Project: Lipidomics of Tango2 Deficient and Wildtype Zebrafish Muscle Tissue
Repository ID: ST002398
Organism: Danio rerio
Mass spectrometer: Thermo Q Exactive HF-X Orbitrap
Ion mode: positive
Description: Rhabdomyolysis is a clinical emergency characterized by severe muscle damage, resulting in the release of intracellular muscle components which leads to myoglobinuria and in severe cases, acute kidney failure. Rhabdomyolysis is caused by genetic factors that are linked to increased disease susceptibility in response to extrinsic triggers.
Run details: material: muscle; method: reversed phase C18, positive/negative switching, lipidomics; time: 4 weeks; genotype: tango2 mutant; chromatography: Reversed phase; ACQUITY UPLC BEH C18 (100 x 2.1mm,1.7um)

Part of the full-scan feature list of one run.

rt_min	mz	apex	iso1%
12.84	853.728	4.6e7	65
12.84	812.702	4.0e7	-
12.84	633.638	2.4e7	21
12.84	866.744	1.3e7	-
12.84	614.623	1.1e7	-
12.84	898.758	1.1e7	55
12.84	980.276	1.1e7	86
12.84	587.468	7.9e6	44
12.84	1000.773	6.4e6	-
12.84	619.565	4.7e6	-
12.84	942.785	4.2e6	-
12.84	963.905	3.7e6	-
12.86	810.661	8.2e7	56
12.86	944.734	3.7e7	66
12.86	853.672	2.1e7	80
12.86	931.759	1.9e7	-
12.86	930.754	1.7e7	-
12.86	929.730	1.7e7	-
12.86	867.748	1.3e7	-
12.86	958.786	1.2e7	-
12.86	611.468	1.1e7	43
12.86	972.800	7.4e6	-
12.86	971.794	6.7e6	-
12.86	815.619	6.4e6	-
12.86	241.195	5.3e6	-
12.86	334.127	4.6e6	-
12.89	644.634	5.4e7	47
12.89	675.593	3.9e7	44
12.89	819.651	2.7e7	58
12.89	662.645	2.0e7	-
12.89	972.743	1.6e7	-
12.89	218.815	1.1e7	-
12.89	986.779	1.0e7	-
12.89	983.794	1.0e7	56
12.89	984.878	9.0e6	-
12.89	384.326	8.1e6	-
12.89	659.596	7.2e6	-
12.89	876.765	5.6e6	-
12.89	1202.336	4.0e6	-
12.91	921.695	5.6e7	62
